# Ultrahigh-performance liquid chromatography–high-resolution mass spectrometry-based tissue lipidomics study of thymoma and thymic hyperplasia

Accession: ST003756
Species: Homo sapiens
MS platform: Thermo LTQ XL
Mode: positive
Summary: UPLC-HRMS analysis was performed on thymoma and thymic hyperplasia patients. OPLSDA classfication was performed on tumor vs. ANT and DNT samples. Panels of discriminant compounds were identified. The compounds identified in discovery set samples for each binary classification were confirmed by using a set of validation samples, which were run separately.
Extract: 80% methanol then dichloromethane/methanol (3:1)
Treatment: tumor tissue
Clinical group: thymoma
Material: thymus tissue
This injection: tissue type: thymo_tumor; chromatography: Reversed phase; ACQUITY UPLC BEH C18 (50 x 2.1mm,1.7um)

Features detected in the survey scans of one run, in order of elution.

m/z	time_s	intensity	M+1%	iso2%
524.538	652	9.8e3	33	-
770.594	653	5.4e3	37	-
848.649	655	2.6e4	50	-
503.499	655	9.7e3	-	-
687.622	656	5.3e3	-	-
150.112	657	6.6e3	-	-
800.613	658	2.8e4	-	-
752.589	658	7.2e3	43	-
752.521	658	5.7e3	-	-
864.644	659	2.0e4	49	-
838.606	659	7.8e3	60	-
778.572	660	4.8e4	38	8
714.600	661	1.1e4	52	15
774.537	661	7.2e3	49	-
605.596	663	1.3e4	-	-
550.553	664	2.0e4	28	-
714.642	664	1.3e4	-	-
838.679	664	5.9e3	61	-
752.536	664	5.8e3	-	-
622.611	665	1.2e4	-	-
732.551	666	9.5e3	-	-
595.610	666	8.2e3	-	-
606.599	666	5.2e3	-	-
668.582	667	5.3e4	33	-
713.640	667	3.9e4	-	-
623.617	667	3.3e4	33	-
136.061	667	7.1e3	-	-
782.566	667	5.4e3	-	-
578.560	668	1.7e4	31	-
729.559	668	8.8e3	26	-
478.496	668	6.2e3	33	-
728.556	672	2.3e4	-	-
196.777	672	6.5e3	-	-
145.169	676	6.6e4	-	-
530.345	676	1.6e4	-	-
113.070	676	5.0e3	-	-
157.133	677	5.5e3	-	-
516.423	678	8.4e3	-	-
544.454	678	8.1e3	-	-
460.267	678	7.7e3	-	-
117.138	679	2.7e4	-	-
615.493	679	8.6e3	37	-
196.767	679	6.0e3	-	-
196.771	680	6.1e3	-	-
324.216	681	2.4e4	-	-
143.154	681	1.1e4	-	-
874.664	681	8.1e3	59	39
125.107	682	2.0e4	-	-
130.158	682	1.8e4	-	-
100.111	682	1.7e4	-	-
141.113	682	1.0e4	-	-
184.073	682	8.1e3	-	-
104.106	683	1.8e4	-	-
103.122	683	1.2e4	-	-
636.600	683	7.8e3	39	-
174.160	684	8.1e4	6	-
681.659	684	9.7e3	38	-
704.556	684	8.3e3	-	-
134.986	684	7.8e3	-	-
384.934	685	6.2e3	-	-
144.101	688	1.1e4	-	-
436.341	689	6.6e4	-	-
521.538	690	2.6e4	25	-
139.122	690	1.8e4	-	-
240.268	691	4.1e4	10	-
754.573	693	4.7e4	35	7
788.537	695	9.5e3	-	-
788.566	695	9.3e3	-	-
664.605	695	6.5e3	53	-
273.493	695	5.3e3	-	-
780.588	696	1.7e4	48	-
266.284	696	7.6e3	-	-
593.596	697	2.2e4	43	-
762.564	697	1.6e4	46	14
531.530	697	6.4e3	-	-
788.503	697	5.3e3	-	-
788.691	697	5.0e3	-	-
789.647	698	1.4e4	-	-
762.548	698	8.4e3	49	-
660.553	698	7.1e3	-	-
878.566	699	5.3e3	-	-
611.607	700	4.5e4	32	8
762.666	700	8.2e3	51	-
784.582	700	7.9e3	49	-
196.770	703	8.8e3	-	-
688.584	703	5.4e3	-	-
788.540	704	1.7e4	-	-
865.647	704	3.0e4	30	7
762.571	706	1.8e4	46	-
763.629	706	9.4e3	-	-
972.568	706	5.0e3	-	-
789.528	707	6.1e3	-	-
788.451	707	5.3e3	143	-
817.637	707	8.6e3	-	-
788.471	707	8.5e3	-	-
790.647	707	7.2e3	-	-
788.741	708	9.5e3	45	-
273.493	708	8.8e3	-	-
788.766	708	8.0e3	52	-
788.440	708	6.7e3	113	-
